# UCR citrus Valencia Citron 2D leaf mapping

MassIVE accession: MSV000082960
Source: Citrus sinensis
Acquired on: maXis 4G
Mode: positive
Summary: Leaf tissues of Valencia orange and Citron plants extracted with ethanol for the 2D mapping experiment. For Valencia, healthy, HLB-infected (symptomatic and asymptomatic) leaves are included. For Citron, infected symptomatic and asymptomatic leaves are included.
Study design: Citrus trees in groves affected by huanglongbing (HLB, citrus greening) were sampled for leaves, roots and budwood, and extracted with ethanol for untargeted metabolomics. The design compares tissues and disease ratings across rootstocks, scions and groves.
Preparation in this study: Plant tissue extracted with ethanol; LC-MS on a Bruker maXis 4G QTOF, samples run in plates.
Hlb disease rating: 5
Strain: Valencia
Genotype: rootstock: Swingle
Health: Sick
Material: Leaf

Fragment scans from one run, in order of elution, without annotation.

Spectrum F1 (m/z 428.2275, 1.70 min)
large (> 20 %): 128.067	146.033	150.077	177.054	178.059	188.093	222.114	295.116	410.205. small (≤ 20 %): 124.070	143.108	151.082	159.998	164.070	175.144	177.011	195.112	197.016	207.064	222.076	233.122	266.139	295.081	314.081	321.070	347.085	423.123	426.170.

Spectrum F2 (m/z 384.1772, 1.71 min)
large (> 20 %): 145.025	177.052	222.114	245.100	263.114. small (≤ 20 %): 83.050	85.027	101.059	109.029	134.061	136.077	138.089	149.147	151.041	205.080	209.079	219.014	223.117	228.080	246.047	246.094	271.093	280.102	285.129	303.086	324.132	324.171	377.187.

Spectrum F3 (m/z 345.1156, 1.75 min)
large (> 20 %): 345.116. small (≤ 20 %): 121.098	124.079	125.059	149.055	162.100	163.039	163.112	165.027	167.070	169.061	170.045	175.040	177.052	181.029	196.059	211.065	216.077	218.101	271.043	278.036	286.055	295.066	325.990	326.059	334.056	338.101	343.105.

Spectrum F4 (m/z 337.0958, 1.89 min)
large (> 20 %): 337.095. small (≤ 20 %): 97.040	122.053	124.038	133.095	135.118	137.060	165.068	177.039	209.096	214.935	231.044	234.101	237.024	244.025	244.118	251.100	273.132	275.049	279.043	289.050	294.910	296.304	313.069	315.107	319.086	329.063	335.156.

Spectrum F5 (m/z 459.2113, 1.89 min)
large (> 20 %): 152.070	169.100	457.172	459.213. small (≤ 20 %): 85.063	110.024	170.083	177.057	178.058	192.095	195.065	197.058	208.095	209.087	219.015	229.090	287.076	289.057	353.105	363.154	371.157	413.181	414.178	439.166	441.205	442.155	457.116	457.237.

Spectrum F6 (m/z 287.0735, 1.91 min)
large (> 20 %): 287.075. small (≤ 20 %): 97.065	119.049	121.105	124.031	131.047	142.999	161.134	169.012	173.010	183.078	196.110	207.062	215.038	220.934	229.088	234.955	235.001	242.121	244.105	265.058	267.082	268.193	270.150	271.110	275.093	279.097	282.926.

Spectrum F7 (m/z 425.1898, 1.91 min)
large (> 20 %): 425.189. small (≤ 20 %): 109.027	141.129	147.093	156.064	162.091	175.043	177.054	181.119	207.057	229.080	233.140	243.020	261.174	269.126	272.116	279.027	323.159	350.068	353.913	363.198	366.178	392.173	405.109	405.683	410.194	423.114	423.161.

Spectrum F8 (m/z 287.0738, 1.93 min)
large (> 20 %): 287.073. small (≤ 20 %): 85.030	107.084	135.087	143.032	159.062	178.042	185.990	187.075	219.835	223.069	226.037	229.096	230.049	230.095	231.146	235.095	243.105	245.226	255.877	260.079	265.068	267.138	269.068	270.109	275.102	277.085	285.276.

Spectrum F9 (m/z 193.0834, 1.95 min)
large (> 20 %): 193.087. small (≤ 20 %): 84.960	127.965	138.063	150.089	161.045	172.039	172.996	177.006	177.043.

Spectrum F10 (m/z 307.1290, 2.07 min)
large (> 20 %): 307.130. small (≤ 20 %): 84.051	85.027	99.043	133.977	140.058	149.040	159.002	159.092	169.012	181.095	185.085	188.075	191.062	192.108	198.049	202.083	207.067	216.099	219.020	231.047	244.099	247.110	248.105	265.119	277.082	289.120	295.077.

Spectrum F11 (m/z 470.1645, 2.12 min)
large (> 20 %): 177.055	222.112	470.167. small (≤ 20 %): 127.037	145.029	149.059	178.058	207.138	223.113.

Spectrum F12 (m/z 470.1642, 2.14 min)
large (> 20 %): 177.054	222.112. small (≤ 20 %): 85.027	91.051	97.026	109.029	145.031	145.044	147.118	162.031	167.107	178.056	202.065	207.135	220.069	222.066	223.113	225.152	271.135	284.130	297.103	307.132	325.105	430.177	433.195	467.120	468.103	470.165.

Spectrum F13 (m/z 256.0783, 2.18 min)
large (> 20 %): 98.974	116.986	147.116	158.996	177.006	189.128	191.022	207.136	229.051	256.078. small (≤ 20 %): 105.067	107.085	134.998	151.043	173.012	184.977	201.003	201.052	205.050	208.143	209.025	219.019	220.022	220.994	237.027	237.087	244.993	247.037.

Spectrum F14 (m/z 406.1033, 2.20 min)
large (> 20 %): 406.102. small (≤ 20 %): 83.047	85.024	109.028	111.044	129.050	145.029	153.018	159.115	201.006	226.985	237.028	251.023	252.048	260.051	261.046	303.082	304.089	325.067	326.070	329.287	333.067	335.127	346.098	377.055	378.053	395.070	395.100.

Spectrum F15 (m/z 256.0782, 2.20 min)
large (> 20 %): 81.075	147.120	177.008	191.019	207.141	209.035	229.048	252.947. small (≤ 20 %): 120.088	128.062	131.088	139.005	144.983	158.995	170.069	171.117	175.040	177.042	188.083	189.125	201.054	202.093	205.051	215.036	231.018	232.085	234.082	237.102.

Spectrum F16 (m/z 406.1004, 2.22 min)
large (> 20 %): 85.027	127.040	145.049	406.106. small (≤ 20 %): 85.067	125.063	129.055	139.114	153.020	157.121	193.118	225.151	227.115	249.060	257.244	259.090	284.048	316.069	333.066	333.093	336.102	359.049	375.062	376.992	377.052	386.120	395.060	404.158.

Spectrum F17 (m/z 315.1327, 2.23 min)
large (> 20 %): 130.063	149.060	315.132. small (≤ 20 %): 82.067	96.079	102.954	121.067	128.071	132.079	134.062	136.077	150.062	158.061	160.082	164.049	166.042	170.080	175.090	177.058	183.073	224.779	237.041	260.067	261.084	291.042	307.005	313.080	313.126.

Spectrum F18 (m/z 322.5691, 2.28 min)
large (> 20 %): 254.046	311.059	313.067	320.066. small (≤ 20 %): 115.042	134.996	144.011	179.037	193.154	209.026	215.023	216.060	218.031	219.017	236.037	237.042	251.041	257.034	260.112	271.066	275.055	275.114	280.163	281.081	283.057	312.061	314.079	321.067.

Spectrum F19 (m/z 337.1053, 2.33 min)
large (> 20 %): 337.104. small (≤ 20 %): 105.069	167.060	177.011	189.060	189.099	190.060	206.104	229.058	233.038	249.005	258.111	264.101	271.059	273.066	284.025	284.054	294.914	307.094	313.063	316.100	318.085	319.088	326.095	328.107	329.315	335.079	335.179.

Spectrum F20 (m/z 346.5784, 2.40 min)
large (> 20 %): 230.092	287.049. small (≤ 20 %): 84.087	85.026	95.083	125.061	131.081	147.116	152.078	185.012	203.022	203.979	207.142	216.071	225.082	229.086	231.102	244.176	255.118	262.193	263.075	282.067	283.127	294.066	304.091	330.081	333.111	335.073.

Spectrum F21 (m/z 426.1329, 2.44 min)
large (> 20 %): 424.094	426.134. small (≤ 20 %): 136.040	147.055	152.021	159.021	159.063	160.005	161.018	177.064	178.029	203.026	204.036	205.046	219.024	221.038	231.044	241.067	278.061	305.094	323.108	324.065	325.063	326.083	344.053	380.106	408.122	423.092.

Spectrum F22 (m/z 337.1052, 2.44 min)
large (> 20 %): 287.058	337.102. small (≤ 20 %): 110.979	144.092	148.053	159.070	166.068	173.011	177.056	190.025	195.031	207.066	214.063	215.971	235.061	245.080	249.062	258.150	259.045	263.005	271.098	288.894	294.919	301.067	314.932	323.156	331.143	335.057.

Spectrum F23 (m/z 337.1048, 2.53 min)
large (> 20 %): 337.103. small (≤ 20 %): 133.005	135.115	137.118	145.020	159.027	160.024	161.054	173.003	175.044	177.057	179.085	191.069	195.030	200.038	209.084	213.128	219.014	223.026	237.153	256.065	260.055	279.046	294.922	313.079	324.756	328.113	330.932.

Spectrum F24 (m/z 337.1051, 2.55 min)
large (> 20 %): 337.103. small (≤ 20 %): 125.096	128.020	136.078	142.030	205.024	207.061	217.030	218.980	219.179	225.036	227.014	244.072	248.084	261.027	275.068	277.110	278.053	278.086	286.882	287.145	296.996	304.083	311.047	311.109	316.117	318.128	335.186.

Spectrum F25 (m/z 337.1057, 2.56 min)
large (> 20 %): 337.105. small (≤ 20 %): 119.086	123.057	130.063	139.981	145.085	145.102	157.143	158.994	175.007	177.003	180.101	187.937	188.107	191.012	201.007	229.084	243.062	253.238	260.133	291.118	302.109	305.041	305.093	307.048	312.925	316.125	318.192.

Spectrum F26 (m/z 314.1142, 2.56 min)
large (> 20 %): 149.057	177.055. small (≤ 20 %): 97.026	105.028	113.962	135.044	150.066	160.990	176.044	178.066	183.077	193.049	193.097	204.014	216.982	221.126	223.078	237.038	247.079	264.086	265.090	272.111	273.146	276.074	277.109	297.152	303.112	306.141.

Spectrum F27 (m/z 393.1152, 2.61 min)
large (> 20 %): 260.091	349.131	393.112. small (≤ 20 %): 86.096	109.097	110.973	189.049	207.064	214.028	219.096	223.074	227.059	233.085	249.099	264.082	270.095	275.094	280.094	293.680	307.076	316.088	320.095	345.102	351.998	366.111	370.102	385.100	391.147.

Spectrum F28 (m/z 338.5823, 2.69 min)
large (> 20 %): 271.060	318.067	327.071. small (≤ 20 %): 98.974	107.084	131.082	140.991	158.974	163.052	170.072	203.026	207.102	210.036	220.024	227.023	229.091	237.033	260.087	272.062	289.094	300.013	307.081	310.067	315.108	317.077	319.159	329.111	337.054.

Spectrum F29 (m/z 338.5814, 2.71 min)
large (> 20 %): 87.031	97.066	121.101	129.053	134.010	135.119	137.063	168.065	177.055	196.999	201.165	203.025	203.182	219.065	236.014	242.132	246.035	249.095	271.060	288.077	306.353	313.090	314.889	315.000	317.125	320.146	327.061	337.052.

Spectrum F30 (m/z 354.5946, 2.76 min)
large (> 20 %): 153.020	177.054	303.085	325.076	334.081	343.085. small (≤ 20 %): 85.030	109.101	125.986	135.118	144.093	158.995	185.009	201.006	208.068	225.040	249.148	252.047	269.029	286.038	304.089	324.082	325.035	334.303	335.085	343.676	344.027	344.092.

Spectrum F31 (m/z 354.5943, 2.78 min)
large (> 20 %): 153.017	303.089	325.075	334.083	343.089. small (≤ 20 %): 129.053	143.000	147.067	149.065	175.033	177.058	192.014	202.998	204.111	205.097	219.018	225.014	237.023	250.043	252.049	298.008	301.002	304.090	334.285	334.762	334.955	337.094	345.825.

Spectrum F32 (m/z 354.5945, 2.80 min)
large (> 20 %): 129.051	153.020	203.018	303.096	325.074	334.080	343.085	344.087. small (≤ 20 %): 130.079	141.990	156.982	179.027	195.024	197.020	200.035	200.935	207.062	215.080	219.017	221.012	231.017	234.991	237.028	261.057	304.090	331.115	336.065	346.098.

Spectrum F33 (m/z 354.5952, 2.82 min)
large (> 20 %): 153.017	219.015	237.028	301.067	302.081	303.080	324.976	325.078	334.084	343.088. small (≤ 20 %): 98.963	148.050	173.099	177.056	183.004	191.044	203.047	245.027	261.055	275.039	285.036	305.028	310.982	316.134	325.030	325.800	344.107	348.805.

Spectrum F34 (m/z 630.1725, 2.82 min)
large (> 20 %): 301.072	303.085	630.175. small (≤ 20 %): 129.056	153.017	207.068	258.052	286.051	302.073	304.090	331.104	345.104	375.043	377.054	393.049	395.065	449.140	450.149	463.127	465.141	466.149	475.109	476.117	521.097	609.180	611.189	628.147	628.656.

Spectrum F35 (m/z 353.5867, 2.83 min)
large (> 20 %): 286.046	301.072	333.074. small (≤ 20 %): 130.969	143.005	146.999	165.006	170.985	174.037	180.057	201.007	203.025	238.029	258.052	259.048	261.030	262.132	264.264	276.930	279.102	299.125	302.066	305.050	315.010	324.058	325.076	334.082	343.083.

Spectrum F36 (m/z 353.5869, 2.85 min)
large (> 20 %): 200.986	207.070	286.046	301.072	333.063. small (≤ 20 %): 132.087	135.119	145.101	159.118	167.110	177.034	190.983	194.996	219.017	226.043	247.047	257.043	261.119	287.034	290.007	301.030	303.096	305.128	308.082	311.043	334.096	341.795	351.158.

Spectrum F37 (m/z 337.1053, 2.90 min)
large (> 20 %): 337.107. small (≤ 20 %): 85.025	117.030	129.028	137.061	143.000	165.003	165.088	181.049	190.937	201.052	207.074	226.054	250.066	256.057	263.061	265.089	271.237	273.054	287.808	305.078	310.911	312.927	317.169	319.085	328.114	334.065	334.096.

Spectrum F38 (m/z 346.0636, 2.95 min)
large (> 20 %): 85.027	98.975	125.054	126.999	143.001	149.061	152.989	157.017	167.067	182.791	191.020	205.018	205.124	219.018	223.133	224.129	245.115	277.067	297.102	298.102	302.097	323.032	324.067	324.657	332.055	333.084	344.185	346.066.

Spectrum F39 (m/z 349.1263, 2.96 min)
large (> 20 %): 245.120	349.125. small (≤ 20 %): 101.096	102.974	119.088	127.002	136.077	145.022	164.069	164.199	173.995	193.978	194.067	207.060	219.010	223.040	252.092	263.131	276.127	287.351	291.015	295.158	315.116	327.070	327.341	340.048	345.030	347.074.

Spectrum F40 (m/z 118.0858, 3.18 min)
large (> 20 %): 118.084. small (≤ 20 %): 97.013	102.013	116.005.

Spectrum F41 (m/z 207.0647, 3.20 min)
large (> 20 %): 119.049	147.048	175.038	184.967	207.067. small (≤ 20 %): 84.961	112.975	113.999	118.039	120.950	125.985	144.000	148.046	149.062	157.036	164.047	174.982	175.984	176.040	176.083	182.977	183.017	189.075	189.125	204.027	204.053.

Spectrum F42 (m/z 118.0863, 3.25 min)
large (> 20 %): 118.086. small (≤ 20 %): 107.997.

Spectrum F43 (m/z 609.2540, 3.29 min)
large (> 20 %): 207.065. small (≤ 20 %): 147.044	175.038	176.042	208.068	301.068	303.082	325.270	351.109	369.117	370.117.

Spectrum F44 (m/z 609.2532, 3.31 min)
large (> 20 %): 175.040	207.064. small (≤ 20 %): 147.044	208.069	301.069	349.141	351.104	369.117	370.128	607.173.

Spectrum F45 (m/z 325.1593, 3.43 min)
large (> 20 %): 81.032	96.093	137.130	177.004	195.026	219.016	239.071	257.145	279.158	301.151	307.145	316.155. small (≤ 20 %): 119.086	123.115	158.995	165.133	183.002	198.077	210.135	213.102	245.068	245.104	254.085	263.008	264.150	271.244	297.103	315.143.

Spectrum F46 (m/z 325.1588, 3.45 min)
large (> 20 %): 85.025	158.994	177.006	219.015	229.049	239.073	244.995	255.135	271.098	280.142	285.109	292.147	299.115	300.144	301.145	315.145. small (≤ 20 %): 98.980	115.015	143.000	166.045	191.112	192.131	195.017	240.070	279.136	302.155	310.157	325.159.

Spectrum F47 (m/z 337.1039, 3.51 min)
large (> 20 %): 337.101. small (≤ 20 %): 111.081	123.027	123.041	129.073	168.108	170.164	170.964	170.999	175.035	181.052	189.000	191.011	252.093	253.075	292.078	294.932	297.134	298.042	308.906	312.913	321.042	322.153	327.153	328.074	332.148	333.297	335.078.

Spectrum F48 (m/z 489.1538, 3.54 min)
large (> 20 %): 83.049	177.054	242.082	480.146	481.156	489.158. small (≤ 20 %): 93.069	116.074	119.085	121.099	127.036	135.041	137.060	145.096	194.958	205.016	245.084	259.099	274.070	293.085	322.115	335.377	353.131	370.053	377.051	388.806	395.071	481.652.

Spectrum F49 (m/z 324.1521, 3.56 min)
large (> 20 %): 147.115	177.056	190.109	219.019	263.140	281.078	283.051	292.143	300.141	306.143	314.135	315.147	316.145	324.151. small (≤ 20 %): 79.053	85.027	201.010	202.984	227.135	233.191	237.188	239.097	243.065	244.997	252.083	263.013	285.103	301.139.

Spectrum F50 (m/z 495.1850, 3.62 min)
large (> 20 %): 185.039	265.079	391.171	392.177	495.189. small (≤ 20 %): 95.086	143.087	163.058	165.141	167.027	177.052	179.070	215.093	215.179	222.997	229.128	265.133	291.015	293.078	303.141	317.063	329.176	373.149	381.108	383.081	387.075	472.482	493.210.

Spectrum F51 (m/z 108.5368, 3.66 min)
large (> 20 %): 87.005	98.513. small (≤ 20 %): 95.499.
